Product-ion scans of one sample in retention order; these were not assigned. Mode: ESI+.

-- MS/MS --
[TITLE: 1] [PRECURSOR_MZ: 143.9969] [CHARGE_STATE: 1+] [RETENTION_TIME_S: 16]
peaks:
m/z 56.9653 (I=0.03)
m/z 78.9971 (I=0.03)
m/z 84.9598 (I=1.00)
m/z 97.0077 (I=0.15)
m/z 102.0132 (I=0.02)
m/z 102.9702 (I=0.19)
m/z 120.0237 (I=0.36)
m/z 120.9654 (I=0.03)
m/z 120.9809 (I=0.07)
m/z 121.9664 (I=0.03)
m/z 122.0193 (I=0.44)
m/z 125.9866 (I=0.01)
m/z 143.9971 (I=0.02)

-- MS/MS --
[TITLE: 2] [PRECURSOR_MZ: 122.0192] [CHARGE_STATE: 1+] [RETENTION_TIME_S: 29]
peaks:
m/z 62.9294 (I=0.01)
m/z 78.9971 (I=0.04)
m/z 79.0181 (I=0.04)
m/z 79.0547 (I=0.01)
m/z 80.9452 (I=0.01)
m/z 80.9928 (I=0.01)
m/z 84.9597 (I=0.19)
m/z 88.0230 (I=0.02)
m/z 97.0076 (I=0.28)
m/z 99.0033 (I=0.04)
m/z 100.0244 (I=0.05)
m/z 102.9702 (I=0.04)
m/z 104.0081 (I=0.02)
m/z 104.0220 (I=0.01)
m/z 116.9662 (I=0.04)
m/z 118.0343 (I=0.01)
m/z 120.0243 (I=0.01)
m/z 122.0192 (I=1.00)

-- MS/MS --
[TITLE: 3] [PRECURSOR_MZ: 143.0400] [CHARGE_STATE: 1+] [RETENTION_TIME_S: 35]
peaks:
m/z 56.9652 (I=0.02)
m/z 60.9581 (I=0.02)
m/z 60.9869 (I=0.03)
m/z 78.9971 (I=0.05)
m/z 83.9299 (I=0.01)
m/z 84.9597 (I=0.92)
m/z 97.0076 (I=0.27)
m/z 102.0128 (I=0.08)
m/z 102.9702 (I=0.17)
m/z 113.9633 (I=0.01)
m/z 118.9680 (I=0.01)
m/z 120.0235 (I=1.00)
m/z 120.9808 (I=0.06)
m/z 121.0272 (I=0.01)
m/z 143.0395 (I=0.02)

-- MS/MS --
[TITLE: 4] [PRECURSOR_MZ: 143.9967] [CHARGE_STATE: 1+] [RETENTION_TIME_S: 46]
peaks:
m/z 56.9652 (I=0.02)
m/z 78.9972 (I=0.03)
m/z 84.9598 (I=1.00)
m/z 97.0076 (I=0.14)
m/z 102.0130 (I=0.03)
m/z 102.9479 (I=0.02)
m/z 102.9702 (I=0.22)
m/z 120.0236 (I=0.34)
m/z 120.9808 (I=0.07)
m/z 121.9662 (I=0.03)
m/z 122.0192 (I=0.40)
m/z 143.9967 (I=0.01)

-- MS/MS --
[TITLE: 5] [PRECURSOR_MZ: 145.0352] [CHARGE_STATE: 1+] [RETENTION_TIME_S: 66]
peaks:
m/z 78.9973 (I=0.02)
m/z 84.9598 (I=0.42)
m/z 97.0077 (I=0.10)
m/z 102.9703 (I=0.08)
m/z 104.0088 (I=0.03)
m/z 120.0236 (I=0.01)
m/z 120.9808 (I=0.03)
m/z 121.9664 (I=0.04)
m/z 122.0192 (I=1.00)
m/z 123.0226 (I=0.01)
m/z 145.0354 (I=0.01)

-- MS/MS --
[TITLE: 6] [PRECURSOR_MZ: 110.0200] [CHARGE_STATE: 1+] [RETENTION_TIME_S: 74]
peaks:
m/z 72.9375 (I=0.17)
m/z 77.9989 (I=0.08)
m/z 87.0041 (I=1.00)
m/z 90.9478 (I=0.17)
m/z 96.0090 (I=0.07)

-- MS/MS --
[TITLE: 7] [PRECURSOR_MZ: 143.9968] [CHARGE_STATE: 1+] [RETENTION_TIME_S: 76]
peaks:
m/z 78.9973 (I=0.03)
m/z 84.9598 (I=1.00)
m/z 97.0076 (I=0.13)
m/z 102.0130 (I=0.02)
m/z 102.9702 (I=0.19)
m/z 120.0236 (I=0.32)
m/z 120.9808 (I=0.06)
m/z 121.9661 (I=0.03)
m/z 122.0192 (I=0.47)
m/z 143.9970 (I=0.01)

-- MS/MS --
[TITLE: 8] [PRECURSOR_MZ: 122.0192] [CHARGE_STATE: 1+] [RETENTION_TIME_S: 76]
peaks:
m/z 56.9653 (I=0.02)
m/z 60.9869 (I=0.01)
m/z 71.9522 (I=0.01)
m/z 78.9973 (I=0.05)
m/z 79.0180 (I=0.05)
m/z 79.0543 (I=0.01)
m/z 80.9453 (I=0.01)
m/z 84.9598 (I=0.31)
m/z 93.0696 (I=0.01)
m/z 97.0076 (I=0.24)
m/z 99.0036 (I=0.03)
m/z 100.0245 (I=0.04)
m/z 102.8483 (I=0.01)
m/z 102.9700 (I=0.05)
m/z 104.0086 (I=0.02)
m/z 116.9658 (I=0.01)
m/z 120.0233 (I=0.01)
m/z 122.0192 (I=1.00)

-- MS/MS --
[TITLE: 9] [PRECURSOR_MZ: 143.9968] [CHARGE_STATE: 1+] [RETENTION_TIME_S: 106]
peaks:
m/z 56.9653 (I=0.02)
m/z 60.9582 (I=0.01)
m/z 60.9869 (I=0.02)
m/z 78.9974 (I=0.04)
m/z 79.0180 (I=0.01)
m/z 84.9598 (I=1.00)
m/z 97.0076 (I=0.19)
m/z 102.0128 (I=0.03)
m/z 102.9702 (I=0.19)
m/z 120.0236 (I=0.42)
m/z 120.9810 (I=0.07)
m/z 121.0270 (I=0.01)
m/z 121.9661 (I=0.05)
m/z 122.0192 (I=0.58)
m/z 143.9967 (I=0.01)

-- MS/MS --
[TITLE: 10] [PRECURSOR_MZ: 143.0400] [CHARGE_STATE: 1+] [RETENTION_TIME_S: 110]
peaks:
m/z 56.9652 (I=0.02)
m/z 60.9581 (I=0.05)
m/z 60.9867 (I=0.01)
m/z 78.9972 (I=0.06)
m/z 79.0181 (I=0.08)
m/z 84.9598 (I=0.66)
m/z 88.0230 (I=0.05)
m/z 97.0077 (I=0.26)
m/z 102.0130 (I=0.07)
m/z 102.9703 (I=0.12)
m/z 118.9675 (I=0.01)
m/z 120.0236 (I=1.00)
m/z 120.9808 (I=0.05)
m/z 121.0267 (I=0.01)
m/z 143.0394 (I=0.02)

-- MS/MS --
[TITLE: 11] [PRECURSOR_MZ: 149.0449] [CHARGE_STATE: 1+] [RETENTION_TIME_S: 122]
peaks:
m/z 90.9958 (I=0.22)
m/z 93.0700 (I=0.34)
m/z 107.0852 (I=0.38)
m/z 107.9502 (I=0.39)
m/z 110.0836 (I=0.31)
m/z 121.0285 (I=0.32)
m/z 130.0285 (I=0.49)
m/z 130.9662 (I=0.28)
m/z 149.0451 (I=1.00)

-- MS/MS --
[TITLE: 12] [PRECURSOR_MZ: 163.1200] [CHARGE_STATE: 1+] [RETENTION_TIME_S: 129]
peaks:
m/z 72.9377 (I=0.04)
m/z 80.9454 (I=0.04)
m/z 82.0138 (I=0.25)
m/z 90.9477 (I=0.04)
m/z 100.0244 (I=1.00)
m/z 113.9636 (I=0.29)
m/z 116.9660 (I=0.17)
m/z 118.0348 (I=0.37)
m/z 121.9574 (I=0.04)
m/z 122.0710 (I=0.07)
m/z 123.0911 (I=0.05)
m/z 131.9746 (I=0.09)
m/z 136.0864 (I=0.05)
m/z 139.9821 (I=0.36)
m/z 140.0294 (I=0.22)
m/z 140.9722 (I=0.17)
m/z 163.1237 (I=0.06)

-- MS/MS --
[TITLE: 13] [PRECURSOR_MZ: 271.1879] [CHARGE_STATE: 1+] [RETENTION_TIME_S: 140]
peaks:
m/z 84.9599 (I=0.01)
m/z 86.0600 (I=0.03)
m/z 100.0701 (I=0.01)
m/z 100.0756 (I=0.04)
m/z 118.0860 (I=0.01)
m/z 239.2843 (I=0.01)
m/z 248.9026 (I=0.01)
m/z 254.2477 (I=0.32)
m/z 271.1879 (I=1.00)

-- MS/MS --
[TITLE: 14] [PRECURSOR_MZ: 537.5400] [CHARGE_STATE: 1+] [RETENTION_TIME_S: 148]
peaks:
m/z 101.0735 (I=0.04)
m/z 111.9902 (I=0.04)
m/z 266.7514 (I=0.05)
m/z 281.2950 (I=0.38)
m/z 282.2784 (I=1.00)
m/z 299.3055 (I=0.22)

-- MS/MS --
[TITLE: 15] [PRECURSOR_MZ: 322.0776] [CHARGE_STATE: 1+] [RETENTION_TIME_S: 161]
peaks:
m/z 104.0887 (I=0.01)
m/z 136.9223 (I=0.01)
m/z 228.1320 (I=0.01)
m/z 269.8172 (I=0.01)
m/z 281.0504 (I=0.13)
m/z 283.0294 (I=0.12)
m/z 299.0612 (I=1.00)
m/z 300.0620 (I=0.13)
m/z 318.1511 (I=0.01)

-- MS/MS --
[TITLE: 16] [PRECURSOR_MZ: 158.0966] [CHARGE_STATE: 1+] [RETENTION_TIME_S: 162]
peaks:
m/z 57.0705 (I=0.04)
m/z 76.9329 (I=0.04)
m/z 83.0511 (I=0.01)
m/z 90.9767 (I=0.01)
m/z 102.0912 (I=0.25)
m/z 116.9376 (I=0.01)
m/z 116.9672 (I=0.02)
m/z 117.9595 (I=0.17)
m/z 121.9668 (I=0.01)
m/z 135.9700 (I=0.04)
m/z 135.9809 (I=0.03)
m/z 158.0964 (I=1.00)

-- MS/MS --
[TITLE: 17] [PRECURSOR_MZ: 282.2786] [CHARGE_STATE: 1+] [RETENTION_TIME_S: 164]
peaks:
m/z 57.0704 (I=0.07)
m/z 69.0701 (I=0.11)
m/z 83.0855 (I=0.10)
m/z 89.0597 (I=0.07)
m/z 89.0921 (I=0.05)
m/z 95.0855 (I=0.10)
m/z 179.8362 (I=0.05)
m/z 179.9575 (I=0.05)
m/z 200.2007 (I=0.06)
m/z 231.8990 (I=0.08)
m/z 236.8783 (I=0.12)
m/z 241.8810 (I=0.07)
m/z 282.2774 (I=1.00)

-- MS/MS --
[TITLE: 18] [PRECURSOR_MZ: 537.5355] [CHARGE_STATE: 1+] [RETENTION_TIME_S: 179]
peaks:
m/z 147.0024 (I=0.01)
m/z 159.8985 (I=0.01)
m/z 193.2300 (I=0.01)
m/z 221.2306 (I=0.01)
m/z 258.2636 (I=0.01)
m/z 281.2944 (I=0.25)
m/z 282.2784 (I=1.00)
m/z 283.2820 (I=0.05)
m/z 293.9787 (I=0.01)
m/z 299.3051 (I=0.17)
m/z 303.9047 (I=0.01)
m/z 373.8903 (I=0.01)
m/z 537.5374 (I=0.01)

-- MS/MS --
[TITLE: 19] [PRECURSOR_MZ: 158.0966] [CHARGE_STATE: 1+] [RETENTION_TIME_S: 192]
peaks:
m/z 57.0704 (I=0.03)
m/z 76.9335 (I=0.02)
m/z 102.0914 (I=0.19)
m/z 117.9595 (I=0.07)
m/z 158.0966 (I=1.00)

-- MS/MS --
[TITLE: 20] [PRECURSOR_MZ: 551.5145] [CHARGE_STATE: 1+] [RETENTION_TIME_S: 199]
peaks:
m/z 52.9394 (I=0.06)
m/z 145.1808 (I=0.06)
m/z 163.8420 (I=0.06)
m/z 195.8183 (I=0.06)
m/z 229.2876 (I=0.05)
m/z 272.8669 (I=0.06)
m/z 281.2953 (I=0.31)
m/z 282.2783 (I=1.00)
m/z 282.3039 (I=0.08)
m/z 293.1932 (I=0.07)
m/z 295.2746 (I=0.35)
m/z 296.2577 (I=0.78)
m/z 299.3069 (I=0.12)

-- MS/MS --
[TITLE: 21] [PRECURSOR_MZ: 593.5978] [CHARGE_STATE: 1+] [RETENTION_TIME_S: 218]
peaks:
m/z 107.9449 (I=0.05)
m/z 207.0862 (I=0.06)
m/z 230.1458 (I=0.06)
m/z 309.3255 (I=0.34)
m/z 310.3094 (I=1.00)
m/z 311.3133 (I=0.06)
m/z 327.3365 (I=0.13)

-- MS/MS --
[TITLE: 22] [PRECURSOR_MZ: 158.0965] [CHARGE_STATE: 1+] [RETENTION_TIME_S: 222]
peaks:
m/z 50.9701 (I=0.01)
m/z 51.9308 (I=0.01)
m/z 57.0703 (I=0.03)
m/z 102.0913 (I=0.19)
m/z 115.9646 (I=0.02)
m/z 117.9593 (I=0.04)
m/z 158.0965 (I=1.00)

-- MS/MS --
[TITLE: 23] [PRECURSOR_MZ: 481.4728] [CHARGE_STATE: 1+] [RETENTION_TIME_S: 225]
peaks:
m/z 51.9370 (I=0.04)
m/z 74.9847 (I=0.04)
m/z 225.2326 (I=0.27)
m/z 226.2162 (I=1.00)
m/z 243.2434 (I=0.13)
m/z 281.2944 (I=0.25)
m/z 282.2784 (I=0.93)
m/z 299.3019 (I=0.15)
m/z 415.8976 (I=0.07)
m/z 476.6877 (I=0.06)
m/z 481.4688 (I=0.08)

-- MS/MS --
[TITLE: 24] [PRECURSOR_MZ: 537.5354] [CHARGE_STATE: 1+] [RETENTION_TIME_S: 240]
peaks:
m/z 199.1271 (I=0.04)
m/z 281.2948 (I=0.24)
m/z 282.2790 (I=1.00)
m/z 299.3049 (I=0.17)

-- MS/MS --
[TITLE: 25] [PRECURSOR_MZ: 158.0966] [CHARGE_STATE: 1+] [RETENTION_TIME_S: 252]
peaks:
m/z 57.0703 (I=0.02)
m/z 102.0914 (I=0.18)
m/z 117.9595 (I=0.07)
m/z 153.1623 (I=0.02)
m/z 158.0965 (I=1.00)

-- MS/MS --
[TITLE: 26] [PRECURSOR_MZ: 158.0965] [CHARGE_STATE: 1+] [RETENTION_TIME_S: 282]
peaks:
m/z 57.0703 (I=0.03)
m/z 68.9502 (I=0.01)
m/z 102.0913 (I=0.16)
m/z 115.9638 (I=0.02)
m/z 117.9591 (I=0.11)
m/z 158.0964 (I=1.00)

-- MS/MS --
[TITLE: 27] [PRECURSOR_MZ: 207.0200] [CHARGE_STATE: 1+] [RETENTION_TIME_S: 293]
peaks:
m/z 83.0604 (I=0.01)
m/z 115.9641 (I=1.00)
m/z 116.9722 (I=0.05)
m/z 124.0869 (I=0.01)
m/z 133.9746 (I=0.29)
m/z 148.0866 (I=0.01)
m/z 156.9909 (I=0.05)
m/z 165.1136 (I=0.05)
m/z 165.9914 (I=0.06)
m/z 166.0974 (I=0.02)
m/z 184.0013 (I=0.10)

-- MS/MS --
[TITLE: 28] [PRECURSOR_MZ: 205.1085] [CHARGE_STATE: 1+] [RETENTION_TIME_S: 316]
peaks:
m/z 57.9672 (I=0.02)
m/z 72.9377 (I=0.11)
m/z 113.9637 (I=1.00)
m/z 122.0710 (I=0.03)
m/z 124.0869 (I=0.04)
m/z 131.9745 (I=0.40)
m/z 146.0709 (I=0.03)
m/z 154.9906 (I=0.05)
m/z 162.1027 (I=0.04)
m/z 163.0871 (I=0.03)
m/z 163.0982 (I=0.22)
m/z 164.0820 (I=0.06)
m/z 205.1095 (I=0.18)

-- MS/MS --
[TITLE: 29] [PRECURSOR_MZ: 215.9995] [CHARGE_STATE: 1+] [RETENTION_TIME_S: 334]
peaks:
m/z 78.9741 (I=0.40)
m/z 87.9771 (I=1.00)
m/z 134.0720 (I=0.55)
m/z 174.1033 (I=0.69)
m/z 187.9224 (I=0.47)

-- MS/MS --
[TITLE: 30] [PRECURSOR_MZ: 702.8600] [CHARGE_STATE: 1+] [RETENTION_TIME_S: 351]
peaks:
m/z 90.9767 (I=0.58)
m/z 158.9642 (I=0.62)
m/z 226.9516 (I=1.00)
m/z 242.0184 (I=0.01)
m/z 294.9378 (I=0.02)
m/z 362.9249 (I=0.11)
m/z 370.2762 (I=0.01)
m/z 454.3891 (I=0.02)
m/z 674.6464 (I=0.02)

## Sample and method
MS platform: Q Exactive
Run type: blank
Method: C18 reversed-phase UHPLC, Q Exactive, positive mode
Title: Lab Serum Samples - No Phree Kit 020520
MassIVE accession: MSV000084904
